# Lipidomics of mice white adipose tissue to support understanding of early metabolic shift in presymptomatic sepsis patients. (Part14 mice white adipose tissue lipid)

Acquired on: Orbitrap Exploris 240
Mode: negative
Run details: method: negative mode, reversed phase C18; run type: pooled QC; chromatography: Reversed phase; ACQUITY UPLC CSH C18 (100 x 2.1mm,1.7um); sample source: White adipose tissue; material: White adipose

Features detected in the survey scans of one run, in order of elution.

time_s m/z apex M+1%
836 936.110 1.3e6 92
836 203.074 1.2e6 -
836 1293.198 8.6e5 -
836 1026.090 7.9e5 -
836 878.215 7.4e5 -
836 880.141 7.3e5 -
836 312.083 7.2e5 -
836 201.071 7.0e5 -
836 879.211 6.9e5 -
836 304.914 6.3e5 -
836 312.332 5.7e5 -
836 653.088 5.3e5 -
836 310.931 5.1e5 -
836 227.492 4.8e5 -
836 954.118 4.5e5 -
837 1102.258 2.7e6 89
837 1101.262 2.3e6 -
837 877.211 8.2e5 -
837 1365.144 4.1e5 -
837 440.888 3.5e5 -
837 1346.226 1.0e6 97
837 913.663 7.7e5 -
837 1388.169 7.2e5 -
838 1328.173 2.6e6 81
838 1327.186 2.0e6 -
838 1013.199 1.6e6 -
838 1339.193 1.4e6 -
838 1206.068 6.4e5 114
838 1191.099 4.8e5 -
838 671.099 1.2e6 66
838 1181.178 1.0e6 -
838 1278.300 7.1e5 94
838 1305.210 4.4e5 -
838 1295.113 3.9e5 99
838 1355.299 3.5e5 -
838 1055.048 3.3e5 -
839 1184.268 1.0e6 -
839 1194.162 9.9e5 70
839 1183.268 8.2e5 -
839 858.668 5.8e5 -
